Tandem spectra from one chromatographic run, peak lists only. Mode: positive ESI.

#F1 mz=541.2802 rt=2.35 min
86.0936 | 20%
136.0742 | 31%
187.1431 | 74%
188.1460 | 10%
215.1374 | 40%
538.2911 | 12%
539.2370 | 10%
539.2761 | 14%
539.7745 | 10%
541.2805 | 100%

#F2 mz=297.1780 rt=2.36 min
84.0781 | 9%
86.0933 | 28%
120.0782 | 100%
121.0822 | 7%
129.1003 | 19%
130.0815 | 10%
147.1116 | 9%
175.1191 | 17%
204.1295 | 11%
219.1476 | 19%

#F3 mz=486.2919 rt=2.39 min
86.0932 | 8%
157.0957 | 8%
157.1315 | 7%
185.0913 | 10%
185.1277 | 14%
215.1382 | 100%
216.1409 | 12%
302.1702 | 32%
468.2781 | 8%
486.2923 | 82%

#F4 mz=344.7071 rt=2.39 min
86.0933 | 91%
120.0794 | 46%
129.1003 | 51%
143.1162 | 73%
147.1098 | 43%
187.1426 | 42%
201.1223 | 99%
244.1659 | 82%
343.1891 | 47%
344.7082 | 100%

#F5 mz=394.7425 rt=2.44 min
84.0776 | 11%
86.0932 | 12%
120.0781 | 22%
129.1005 | 37%
175.1181 | 10%
197.1625 | 9%
216.0880 | 9%
392.2133 | 7%
393.2141 | 10%
394.7434 | 100%

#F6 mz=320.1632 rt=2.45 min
86.0932 | 92%
104.0498 | 79%
110.0690 | 28%
116.0664 | 25%
120.0788 | 100%
129.1004 | 34%
143.1156 | 32%
177.1008 | 25%
205.0940 | 29%
320.1670 | 59%

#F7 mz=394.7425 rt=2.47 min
84.0776 | 18%
86.0929 | 18%
120.0793 | 29%
129.1006 | 41%
136.0730 | 9%
175.1175 | 8%
242.1834 | 8%
392.2000 | 9%
393.2119 | 8%
394.7417 | 100%

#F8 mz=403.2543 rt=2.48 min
86.0937 | 100%
120.0788 | 34%
143.1168 | 53%
171.1123 | 30%
185.1275 | 26%
219.1317 | 53%
233.1485 | 62%
284.1969 | 54%
385.2441 | 34%
403.2570 | 70%

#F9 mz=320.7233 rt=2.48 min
84.0781 | 14%
86.0934 | 32%
120.0788 | 13%
129.0996 | 12%
143.1158 | 100%
144.1194 | 15%
147.1112 | 23%
171.1114 | 51%
244.1648 | 79%
320.7238 | 24%

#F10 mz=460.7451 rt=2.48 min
86.0929 | 64%
120.0785 | 31%
147.1121 | 20%
157.1313 | 64%
185.1290 | 45%
187.1063 | 28%
230.0761 | 21%
247.0729 | 35%
346.1432 | 33%
460.7477 | 100%

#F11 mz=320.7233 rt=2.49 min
86.0933 | 21%
129.0997 | 12%
143.1162 | 100%
144.1201 | 10%
147.1112 | 10%
171.1109 | 57%
244.1650 | 68%
245.1669 | 9%
285.2036 | 14%
320.7220 | 29%

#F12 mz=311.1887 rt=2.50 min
86.0936 | 100%
110.0696 | 38%
120.0784 | 32%
147.1108 | 23%
157.1319 | 100%
166.0600 | 37%
181.1073 | 17%
185.1279 | 39%
235.1190 | 76%
311.1925 | 16%

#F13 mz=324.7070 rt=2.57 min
86.0936 | 100%
120.0787 | 45%
129.1010 | 27%
130.0849 | 13%
147.1118 | 13%
199.1787 | 63%
204.1347 | 36%
227.1730 | 30%
275.1706 | 21%
324.7061 | 37%

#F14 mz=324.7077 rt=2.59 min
86.0937 | 97%
120.0790 | 40%
129.1004 | 20%
147.1112 | 13%
199.1798 | 100%
200.1829 | 14%
204.1339 | 35%
227.1747 | 42%
275.1711 | 24%
324.7081 | 52%

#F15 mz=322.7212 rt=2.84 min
86.0937 | 36%
129.0992 | 5%
130.0843 | 8%
143.1161 | 100%
144.1202 | 8%
147.1118 | 16%
171.1114 | 32%
187.1439 | 11%
260.1952 | 9%
322.7191 | 14%

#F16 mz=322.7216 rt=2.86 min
86.0937 | 63%
120.0773 | 10%
129.1003 | 15%
143.1157 | 100%
147.1110 | 31%
171.1122 | 29%
182.0773 | 10%
187.1436 | 12%
260.1967 | 19%
322.7187 | 13%

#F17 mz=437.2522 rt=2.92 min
86.0934 | 88%
120.0780 | 80%
143.1158 | 91%
175.1186 | 48%
215.1399 | 49%
229.1557 | 47%
299.1707 | 46%
352.1964 | 60%
428.2629 | 100%
437.2538 | 62%

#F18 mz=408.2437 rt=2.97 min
86.0932 | 100%
120.0790 | 75%
129.1034 | 24%
136.0741 | 40%
147.1133 | 26%
157.1309 | 29%
185.1283 | 26%
276.1365 | 23%
277.1527 | 27%
408.2433 | 32%

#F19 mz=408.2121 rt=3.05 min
86.0938 | 60%
120.0781 | 100%
136.0732 | 48%
197.1293 | 20%
243.1342 | 20%
249.1243 | 38%
249.1593 | 30%
277.1157 | 81%
277.1554 | 48%
408.2150 | 55%

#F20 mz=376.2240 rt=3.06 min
86.0932 | 29%
120.0793 | 23%
205.0968 | 19%
217.1362 | 46%
229.1537 | 29%
245.1305 | 47%
245.1885 | 8%
246.1313 | 8%
261.1591 | 9%
376.2236 | 100%

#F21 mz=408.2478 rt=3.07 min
86.0927 | 70%
120.0786 | 78%
129.1001 | 25%
132.0988 | 20%
136.0744 | 100%
249.1241 | 16%
249.1583 | 48%
277.1187 | 46%
277.1539 | 53%
408.2497 | 51%

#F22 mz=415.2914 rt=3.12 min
86.0931 | 45%
120.0782 | 21%
143.1162 | 15%
157.1317 | 62%
185.1275 | 66%
231.1698 | 100%
284.1969 | 87%
413.2151 | 12%
413.7486 | 12%
415.2918 | 56%

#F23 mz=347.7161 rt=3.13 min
86.0932 | 100%
110.0680 | 25%
120.0775 | 12%
132.0995 | 60%
178.1335 | 17%
203.1366 | 24%
223.1545 | 37%
251.1518 | 36%
282.1688 | 23%
302.1632 | 10%

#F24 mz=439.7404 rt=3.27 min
86.0930 | 67%
120.0780 | 100%
175.0688 | 29%
175.1180 | 29%
199.1794 | 27%
203.0645 | 34%
217.1538 | 27%
231.1718 | 31%
256.0907 | 39%
274.1008 | 40%

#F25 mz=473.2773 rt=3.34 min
86.0945 | 57%
120.0782 | 46%
201.1237 | 21%
211.1412 | 24%
215.1394 | 31%
217.1324 | 24%
227.1735 | 27%
229.1537 | 26%
358.2081 | 24%
473.2787 | 100%

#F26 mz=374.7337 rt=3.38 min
86.0938 | 100%
110.0695 | 19%
120.0788 | 39%
129.1002 | 16%
136.0735 | 18%
199.1798 | 22%
233.1659 | 15%
317.1175 | 12%
372.2640 | 17%
373.2173 | 12%

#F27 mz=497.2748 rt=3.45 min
86.0935 | 98%
120.0802 | 71%
161.0880 | 23%
189.0878 | 32%
201.1265 | 28%
233.1664 | 26%
403.2367 | 100%
403.7371 | 50%
494.9059 | 25%
497.2720 | 67%

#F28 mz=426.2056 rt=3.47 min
86.0925 | 12%
120.0780 | 8%
180.1008 | 100%
181.1062 | 7%
305.1842 | 29%
306.1935 | 7%
371.2549 | 5%
389.2686 | 6%
420.2455 | 5%
424.2581 | 7%

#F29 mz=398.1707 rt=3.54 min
86.0936 | 9%
130.0628 | 7%
158.0585 | 6%
213.1234 | 15%
227.1176 | 100%
228.1172 | 15%
255.1140 | 49%
283.1076 | 20%
284.1106 | 7%
398.1724 | 61%

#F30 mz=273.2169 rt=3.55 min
86.0935 | 100%
160.1313 | 69%
161.1392 | 6%
193.0981 | 5%
221.1543 | 6%
227.1739 | 9%
235.1036 | 5%
255.1636 | 8%
263.1782 | 13%
273.2186 | 100%

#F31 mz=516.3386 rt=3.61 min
86.0938 | 100%
110.0695 | 34%
167.0918 | 32%
195.0869 | 39%
233.1503 | 46%
284.1949 | 34%
385.2422 | 37%
472.9269 | 98%
473.2602 | 73%
516.3408 | 80%

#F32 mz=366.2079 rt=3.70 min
84.0412 | 20%
86.0925 | 39%
101.0656 | 23%
110.0671 | 26%
120.0786 | 48%
130.0629 | 20%
133.0318 | 21%
215.1406 | 100%
349.1929 | 20%
366.2051 | 30%

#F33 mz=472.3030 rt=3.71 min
86.0934 | 81%
120.0789 | 100%
136.0740 | 25%
159.0905 | 26%
215.1364 | 24%
227.1751 | 30%
233.1615 | 54%
261.1564 | 32%
325.1851 | 34%
472.3039 | 63%

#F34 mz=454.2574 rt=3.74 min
86.0941 | 49%
116.0689 | 26%
120.0778 | 83%
175.1196 | 38%
183.1469 | 27%
229.1554 | 22%
233.1612 | 58%
324.1779 | 100%
358.2119 | 18%
437.2139 | 20%

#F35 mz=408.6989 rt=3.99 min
104.0501 | 100%
110.0696 | 75%
118.0829 | 46%
120.0789 | 57%
159.0919 | 32%
245.1432 | 27%
249.1283 | 35%
324.1457 | 79%
353.2483 | 30%
389.2636 | 49%

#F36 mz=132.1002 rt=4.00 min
85.9400 | 8%
86.0936 | 95%
90.0519 | 5%
113.9620 | 7%
116.0364 | 4%
118.0339 | 7%
122.0117 | 9%
132.0988 | 100%

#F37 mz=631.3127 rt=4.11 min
86.0929 | 47%
120.0795 | 30%
136.0760 | 28%
185.1309 | 36%
249.1589 | 26%
487.2379 | 46%
628.3425 | 31%
628.8875 | 27%
629.3007 | 41%
631.3141 | 100%

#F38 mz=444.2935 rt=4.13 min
86.0937 | 16%
104.8834 | 5%
132.1043 | 5%
136.0745 | 7%
253.1085 | 8%
407.7899 | 5%
426.2891 | 9%
442.2016 | 6%
442.3210 | 5%
444.2955 | 100%

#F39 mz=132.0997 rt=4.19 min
86.0928 | 68%
104.0025 | 4%
112.0233 | 8%
113.9575 | 4%
114.9587 | 5%
115.9366 | 4%
132.1012 | 100%

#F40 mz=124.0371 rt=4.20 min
83.0577 | 7%
124.0373 | 100%

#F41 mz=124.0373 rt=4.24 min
80.0457 | 4%
96.0426 | 4%
113.9617 | 5%
124.0368 | 100%

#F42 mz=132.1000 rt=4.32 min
86.0935 | 100%
87.0993 | 9%
90.9466 | 9%
113.9602 | 22%
118.0335 | 20%
132.1006 | 94%

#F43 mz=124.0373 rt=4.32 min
106.0272 | 3%
113.9960 | 3%
117.9599 | 5%
124.0381 | 100%

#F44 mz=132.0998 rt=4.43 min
86.0928 | 80%
87.0978 | 8%
108.0076 | 8%
132.0995 | 100%

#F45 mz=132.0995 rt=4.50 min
86.0939 | 100%
113.9602 | 6%
115.9608 | 6%
120.0256 | 8%
132.1008 | 71%

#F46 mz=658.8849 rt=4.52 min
86.0931 | 71%
120.0810 | 100%
159.0914 | 39%
180.1050 | 36%
201.1243 | 33%
229.1154 | 39%
261.1576 | 44%
300.1515 | 39%
657.3251 | 35%
658.8829 | 81%

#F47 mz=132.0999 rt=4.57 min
86.0689 | 5%
86.0924 | 85%
113.9626 | 5%
132.1003 | 100%

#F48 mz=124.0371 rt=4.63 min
115.9395 | 3%
124.0369 | 100%

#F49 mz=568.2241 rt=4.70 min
393.2107 | 22%
411.2211 | 41%
412.2260 | 16%
429.2322 | 33%
447.2424 | 27%
509.1914 | 8%
527.1997 | 44%
528.2050 | 15%
545.2100 | 100%
546.2142 | 17%

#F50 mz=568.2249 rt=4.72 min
393.2095 | 31%
411.2200 | 49%
412.2265 | 11%
429.2305 | 29%
430.2362 | 11%
447.2410 | 25%
527.1978 | 72%
528.2043 | 16%
545.2082 | 100%
546.2109 | 24%

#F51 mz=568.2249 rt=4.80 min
393.2090 | 23%
411.2191 | 50%
429.2330 | 36%
447.2396 | 21%
509.1816 | 12%
527.1992 | 48%
528.1998 | 14%
545.2100 | 100%
546.2108 | 12%
547.2084 | 9%

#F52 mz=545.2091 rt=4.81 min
197.1272 | 30%
355.2618 | 81%
409.1798 | 27%
411.2217 | 34%
429.2962 | 33%
447.2410 | 25%
448.2400 | 28%
520.2318 | 26%
527.2013 | 53%
545.2049 | 100%

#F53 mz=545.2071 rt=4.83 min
355.2590 | 37%
373.2735 | 17%
410.1812 | 19%
429.3000 | 66%
445.2031 | 18%
498.5011 | 21%
507.4990 | 23%
509.1859 | 17%
527.1972 | 62%
545.2065 | 100%

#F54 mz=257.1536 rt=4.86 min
81.0645 | 20%
85.0247 | 74%
88.0353 | 20%
104.9981 | 19%
109.1032 | 26%
123.1174 | 22%
162.1080 | 100%
169.1104 | 26%
197.1465 | 37%
257.1571 | 37%

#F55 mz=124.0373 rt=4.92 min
96.0410 | 6%
124.0363 | 100%

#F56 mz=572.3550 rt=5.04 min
136.0729 | 23%
165.0529 | 21%
182.0795 | 56%
355.2620 | 25%
471.3109 | 100%
472.3130 | 22%
536.3347 | 41%
554.3505 | 35%
570.3390 | 23%
572.3595 | 19%

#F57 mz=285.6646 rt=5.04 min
200.1107 | 26%
206.1098 | 44%
215.1203 | 54%
224.1229 | 72%
233.0864 | 26%
233.1316 | 54%
242.1363 | 34%
251.1390 | 100%
260.1447 | 35%
272.1565 | 62%

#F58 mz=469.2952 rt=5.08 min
355.2653 | 50%
401.2510 | 37%
410.2583 | 67%
419.2614 | 71%
428.2666 | 38%
429.2297 | 68%
447.2412 | 100%
457.7845 | 62%
458.2856 | 40%
465.2545 | 55%

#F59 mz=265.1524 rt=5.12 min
215.1180 | 42%
217.0739 | 14%
224.1265 | 37%
226.7731 | 14%
233.1330 | 100%
242.1374 | 66%
244.8764 | 14%
245.1300 | 18%
254.1431 | 31%
263.1470 | 21%

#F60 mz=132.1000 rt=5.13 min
86.0930 | 100%
87.0973 | 6%
98.9770 | 3%
113.9643 | 11%
122.0166 | 2%
132.0990 | 85%

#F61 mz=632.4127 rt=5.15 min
315.1939 | 22%
355.2610 | 87%
356.2677 | 35%
373.2696 | 91%
411.2170 | 28%
429.2347 | 30%
447.2379 | 95%
465.2502 | 86%
483.2650 | 21%
632.4084 | 100%

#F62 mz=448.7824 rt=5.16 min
121.1013 | 28%
355.2621 | 100%
373.2708 | 41%
410.2533 | 32%
418.2555 | 33%
419.2666 | 50%
428.2717 | 53%
429.2337 | 51%
437.2741 | 56%
447.2407 | 81%

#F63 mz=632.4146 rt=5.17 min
315.1966 | 22%
355.2628 | 100%
356.2648 | 22%
373.2763 | 38%
427.2143 | 18%
429.2309 | 18%
445.2253 | 22%
447.2452 | 45%
465.2521 | 49%
632.4166 | 43%

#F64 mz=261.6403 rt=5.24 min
99.0424 | 8%
143.0836 | 8%
155.0710 | 11%
164.0850 | 12%
214.1079 | 18%
223.1177 | 85%
232.1199 | 60%
239.1840 | 11%
241.1259 | 100%
250.1310 | 40%

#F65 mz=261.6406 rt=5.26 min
121.1037 | 18%
163.0614 | 18%
205.1056 | 25%
223.1121 | 24%
224.1135 | 25%
232.1215 | 100%
233.1308 | 17%
241.1287 | 79%
250.1320 | 46%
259.1301 | 20%

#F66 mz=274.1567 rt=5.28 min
74.9692 | 13%
161.1248 | 14%
164.0431 | 12%
206.1171 | 15%
215.1181 | 25%
224.1245 | 100%
233.1317 | 35%
260.1504 | 14%
263.1452 | 18%
272.1592 | 15%

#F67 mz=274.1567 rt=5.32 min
139.0065 | 35%
154.9878 | 31%
178.0847 | 28%
195.1419 | 39%
215.1152 | 43%
224.1238 | 100%
233.1281 | 72%
242.1397 | 34%
263.1523 | 38%
268.7420 | 28%

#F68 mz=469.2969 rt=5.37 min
355.2633 | 22%
373.2772 | 17%
429.2304 | 19%
431.2787 | 38%
437.2776 | 57%
437.7746 | 27%
446.2795 | 100%
446.7806 | 55%
447.2415 | 52%
465.2488 | 16%

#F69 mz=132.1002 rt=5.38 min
81.0056 | 5%
86.0931 | 100%
87.0967 | 14%
113.9605 | 5%
114.0366 | 4%
121.0324 | 3%
132.0995 | 64%

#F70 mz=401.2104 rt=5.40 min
145.0571 | 12%
179.0466 | 16%
222.1836 | 39%
239.1487 | 9%
262.1811 | 11%
280.1740 | 37%
308.1678 | 100%
310.1650 | 9%
383.2006 | 52%
401.2112 | 78%

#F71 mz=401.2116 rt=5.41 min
145.0616 | 19%
179.0493 | 22%
222.1846 | 49%
223.1675 | 11%
223.1858 | 13%
280.1728 | 26%
308.1674 | 95%
309.1715 | 12%
383.1984 | 63%
401.2134 | 100%

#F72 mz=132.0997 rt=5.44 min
86.0930 | 89%
100.9875 | 7%
113.9597 | 5%
114.0502 | 5%
123.9614 | 6%
132.1001 | 100%

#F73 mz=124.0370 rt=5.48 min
113.9620 | 4%
124.0367 | 100%

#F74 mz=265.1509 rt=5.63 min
206.1131 | 17%
215.1190 | 33%
224.1255 | 100%
232.1232 | 33%
233.1307 | 69%
241.1263 | 47%
242.1356 | 75%
251.1419 | 18%
254.1449 | 90%
263.1507 | 33%

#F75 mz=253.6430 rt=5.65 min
147.0667 | 26%
163.0692 | 44%
176.0786 | 26%
183.0871 | 50%
205.0998 | 37%
206.1122 | 39%
224.1258 | 98%
233.1298 | 100%
242.1357 | 26%
245.1431 | 51%

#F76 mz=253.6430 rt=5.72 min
115.0537 | 14%
131.0792 | 16%
159.1142 | 15%
211.1313 | 23%
232.1007 | 18%
233.1288 | 74%
235.1123 | 23%
242.1336 | 100%
244.1194 | 23%
251.1440 | 41%

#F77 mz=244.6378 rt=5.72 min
81.0667 | 4%
170.0748 | 4%
190.0944 | 3%
197.1035 | 4%
215.1189 | 14%
224.1245 | 29%
225.1246 | 3%
233.1297 | 50%
235.1275 | 3%
242.1352 | 100%

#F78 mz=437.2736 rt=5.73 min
201.1605 | 13%
245.1527 | 20%
355.2653 | 100%
356.2645 | 27%
373.2700 | 22%
400.7345 | 13%
407.1670 | 11%
409.1829 | 45%
427.1937 | 18%
437.2704 | 28%

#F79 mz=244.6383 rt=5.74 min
81.0655 | 5%
107.0817 | 6%
159.0768 | 5%
171.0793 | 5%
206.1183 | 7%
215.0543 | 6%
215.1227 | 18%
224.1260 | 57%
233.1293 | 72%
242.1335 | 100%

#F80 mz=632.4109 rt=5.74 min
355.2656 | 100%
356.2650 | 29%
373.2713 | 46%
429.2306 | 23%
447.2434 | 46%
465.2494 | 56%
466.2522 | 20%
483.2596 | 20%
623.4125 | 24%
632.4140 | 32%

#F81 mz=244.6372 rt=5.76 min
161.0742 | 11%
203.0978 | 18%
204.1620 | 9%
215.1181 | 31%
224.0664 | 10%
224.1225 | 53%
233.0208 | 9%
233.1309 | 100%
242.1341 | 82%
243.1363 | 11%

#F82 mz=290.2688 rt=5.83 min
118.0844 | 11%
145.0969 | 14%
148.0864 | 11%
190.0935 | 15%
220.1315 | 12%
242.2612 | 11%
244.1433 | 14%
269.1414 | 11%
270.1480 | 20%
290.2696 | 100%

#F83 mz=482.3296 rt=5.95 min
75.0230 | 14%
319.2427 | 14%
337.2536 | 24%
428.2974 | 100%
429.3022 | 28%
446.3082 | 71%
447.3120 | 18%
464.3207 | 44%
465.3229 | 9%
482.3302 | 85%

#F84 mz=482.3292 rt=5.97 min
75.0227 | 11%
162.1106 | 12%
319.2411 | 13%
337.2521 | 18%
428.2974 | 100%
429.3008 | 30%
446.3093 | 60%
447.3091 | 16%
464.3171 | 37%
482.3300 | 75%

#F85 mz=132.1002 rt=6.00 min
84.0109 | 7%
86.0939 | 57%
87.0981 | 3%
107.0206 | 5%
108.9552 | 5%
113.9597 | 4%
121.0319 | 4%
132.0997 | 100%

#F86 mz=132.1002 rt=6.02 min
86.0931 | 100%
90.0558 | 6%
112.0235 | 7%
113.9602 | 4%
132.1006 | 84%

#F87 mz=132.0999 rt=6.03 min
84.0631 | 6%
86.0934 | 62%
90.9457 | 4%
92.9484 | 4%
93.0182 | 6%
109.0256 | 4%
113.9611 | 11%
122.0182 | 5%
132.0997 | 100%

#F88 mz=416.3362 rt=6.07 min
85.0229 | 9%
147.0735 | 6%
183.0120 | 5%
237.2157 | 6%
339.2572 | 16%
357.2825 | 5%
406.6648 | 5%
414.2039 | 6%
414.3069 | 10%
416.3389 | 100%

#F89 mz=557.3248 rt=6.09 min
85.0259 | 10%
122.0238 | 3%
130.0844 | 5%
135.1171 | 4%
144.1008 | 5%
191.1823 | 3%
335.2184 | 12%
336.2286 | 4%
380.2824 | 8%
557.3261 | 100%

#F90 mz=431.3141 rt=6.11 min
259.1975 | 20%
297.1314 | 25%
395.2950 | 39%
411.2928 | 18%
411.3669 | 17%
413.2603 | 18%
413.3008 | 64%
414.3064 | 20%
429.3667 | 94%
431.3158 | 100%

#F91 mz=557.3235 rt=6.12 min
85.0246 | 8%
130.0847 | 6%
164.0382 | 6%
226.1224 | 6%
227.1783 | 5%
335.2202 | 5%
336.2244 | 10%
542.3251 | 5%
554.3613 | 7%
557.3267 | 100%

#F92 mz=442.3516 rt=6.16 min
85.0244 | 16%
119.0882 | 5%
145.0990 | 7%
159.0827 | 6%
251.1713 | 5%
317.2075 | 5%
369.2803 | 6%
387.2871 | 15%
440.3356 | 10%
442.3541 | 100%

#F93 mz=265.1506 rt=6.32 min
176.0913 | 44%
195.1006 | 38%
214.0526 | 38%
229.0342 | 35%
233.1341 | 44%
244.1187 | 100%
245.0259 | 40%
245.1340 | 68%
249.1507 | 41%
254.1417 | 35%

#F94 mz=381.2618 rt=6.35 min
100.9645 | 7%
125.0916 | 4%
195.1136 | 6%
247.1686 | 5%
279.1243 | 4%
329.2238 | 5%
336.6608 | 6%
379.2609 | 9%
379.2823 | 10%
381.2594 | 100%

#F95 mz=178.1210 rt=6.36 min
91.0548 | 6%
119.0468 | 12%
125.0180 | 12%
132.0805 | 9%
136.9007 | 7%
149.0104 | 8%
155.0266 | 10%
159.9693 | 6%
167.0213 | 5%
178.1234 | 100%

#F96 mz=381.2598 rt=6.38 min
110.0660 | 8%
220.1028 | 9%
224.1840 | 7%
239.1764 | 8%
289.0904 | 7%
328.3585 | 7%
337.2121 | 8%
361.8118 | 8%
379.2848 | 13%
381.2605 | 100%

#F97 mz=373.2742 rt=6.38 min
161.1341 | 21%
261.1786 | 20%
309.2496 | 22%
321.2516 | 23%
355.2595 | 100%
356.2655 | 37%
357.2762 | 79%
358.2799 | 38%
371.2635 | 24%
373.2765 | 68%

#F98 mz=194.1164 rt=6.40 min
107.9515 | 10%
129.1361 | 8%
133.0827 | 9%
135.0414 | 48%
136.0471 | 10%
151.0913 | 8%
175.1313 | 10%
176.9452 | 14%
189.0434 | 13%
194.1180 | 100%

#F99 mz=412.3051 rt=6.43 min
119.0834 | 26%
159.1141 | 7%
191.1783 | 14%
251.1933 | 8%
291.1394 | 8%
332.2284 | 6%
373.9029 | 7%
379.3351 | 6%
410.4068 | 8%
412.3063 | 100%

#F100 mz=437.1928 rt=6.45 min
123.1129 | 3%
189.1302 | 2%
277.2106 | 3%
303.1183 | 2%
319.1500 | 2%
362.6752 | 2%
367.0562 | 2%
379.2197 | 2%
435.3039 | 3%
437.1935 | 100%

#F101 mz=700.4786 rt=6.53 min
86.0946 | 8%
184.0726 | 21%
238.2549 | 14%
264.2679 | 6%
268.2631 | 100%
269.2630 | 20%
286.2724 | 67%
287.2761 | 7%
415.2066 | 7%
700.4838 | 11%

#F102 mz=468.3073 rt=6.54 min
88.0375 | 3%
124.9979 | 7%
184.0716 | 100%
185.0755 | 10%
186.0781 | 2%
285.2348 | 3%
415.3183 | 4%
431.3184 | 2%
466.3332 | 4%
468.3090 | 56%

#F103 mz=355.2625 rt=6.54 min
145.1015 | 21%
147.1136 | 17%
223.7478 | 17%
259.1373 | 15%
275.1977 | 24%
287.1112 | 15%
289.2143 | 19%
337.2574 | 18%
353.2446 | 19%
355.2637 | 100%

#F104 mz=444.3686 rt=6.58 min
85.0255 | 15%
144.1027 | 10%
147.1200 | 7%
215.0678 | 7%
367.2412 | 9%
401.3000 | 8%
425.2899 | 10%
441.4021 | 7%
442.3539 | 21%
444.3695 | 100%

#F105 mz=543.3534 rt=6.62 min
120.0798 | 24%
121.0844 | 14%
129.1022 | 26%
191.1196 | 24%
226.1193 | 12%
244.1653 | 16%
261.1625 | 13%
422.2726 | 13%
540.3046 | 13%
543.3551 | 100%

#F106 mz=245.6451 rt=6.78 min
134.9911 | 25%
137.0531 | 27%
151.0673 | 27%
161.0796 | 27%
173.0933 | 29%
173.1339 | 31%
222.0667 | 25%
225.1304 | 50%
234.1367 | 100%
234.2677 | 36%

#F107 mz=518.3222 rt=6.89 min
104.1035 | 26%
184.0726 | 79%
252.2667 | 12%
264.2693 | 47%
471.2845 | 8%
501.3029 | 24%
502.3098 | 7%
515.3558 | 7%
516.3113 | 8%
518.3253 | 100%

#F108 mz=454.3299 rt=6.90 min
86.0940 | 3%
104.1046 | 32%
124.9981 | 4%
184.0714 | 16%
285.2417 | 8%
311.2577 | 21%
312.2563 | 8%
434.2665 | 9%
452.2773 | 27%
454.3307 | 100%

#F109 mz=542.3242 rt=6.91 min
86.0939 | 10%
104.1039 | 31%
124.9964 | 6%
184.0723 | 78%
185.0751 | 8%
481.2332 | 6%
498.5009 | 9%
524.3098 | 7%
540.3046 | 9%
542.3253 | 100%

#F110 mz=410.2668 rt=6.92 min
130.0869 | 4%
238.2531 | 58%
239.2557 | 5%
256.2609 | 11%
257.2679 | 6%
329.2435 | 12%
347.2617 | 5%
367.2235 | 4%
392.2581 | 6%
410.2671 | 100%

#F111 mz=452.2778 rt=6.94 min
86.0923 | 6%
104.1040 | 46%
124.9981 | 24%
184.0721 | 46%
280.2621 | 10%
311.2588 | 90%
312.2621 | 21%
434.2696 | 24%
435.2688 | 5%
452.2775 | 100%

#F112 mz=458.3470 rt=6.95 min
85.0245 | 9%
105.1091 | 9%
184.0681 | 8%
285.2433 | 28%
286.2502 | 8%
287.2188 | 9%
353.2293 | 7%
455.3396 | 14%
456.3038 | 11%
458.3481 | 100%

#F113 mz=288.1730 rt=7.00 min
84.0835 | 53%
95.0866 | 100%
157.9650 | 55%
185.1186 | 57%
200.0218 | 57%
228.9580 | 100%
249.1444 | 69%
276.1472 | 66%
277.1784 | 57%
286.2793 | 59%

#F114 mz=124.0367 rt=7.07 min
80.0456 | 5%
112.0236 | 7%
113.9632 | 5%
124.0362 | 100%

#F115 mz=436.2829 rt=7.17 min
173.0194 | 5%
264.2672 | 42%
265.2712 | 11%
282.2807 | 16%
362.2451 | 7%
383.2904 | 14%
384.2984 | 5%
401.3098 | 7%
419.2776 | 5%
436.2828 | 100%

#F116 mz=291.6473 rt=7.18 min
83.0831 | 25%
88.0328 | 24%
106.0442 | 17%
124.9924 | 43%
131.0860 | 16%
171.0469 | 17%
184.0684 | 33%
199.9797 | 16%
226.0218 | 17%
240.0999 | 100%

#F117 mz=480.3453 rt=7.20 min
86.0920 | 3%
104.1045 | 35%
124.9966 | 7%
184.0726 | 44%
311.2596 | 4%
337.2740 | 20%
338.2756 | 7%
460.2809 | 8%
478.2934 | 26%
480.3455 | 100%

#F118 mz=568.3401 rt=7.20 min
86.0952 | 2%
124.9978 | 6%
146.9803 | 4%
184.0723 | 100%
185.0759 | 3%
361.2707 | 2%
385.2738 | 8%
507.2481 | 5%
566.3230 | 23%
568.3398 | 54%

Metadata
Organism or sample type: Mus musculus
Mass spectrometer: maXis
Preparation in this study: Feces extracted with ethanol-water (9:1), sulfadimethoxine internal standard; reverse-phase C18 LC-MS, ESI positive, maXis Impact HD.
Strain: C57Bl/6
Health: NASH, HCC, no IgA
Antibiotics: none
Material: feces
Extract: ethanol-water (9:1)
Treatment: high-fat diet
Time: 11 months
Genotype: Iga knockout
Method: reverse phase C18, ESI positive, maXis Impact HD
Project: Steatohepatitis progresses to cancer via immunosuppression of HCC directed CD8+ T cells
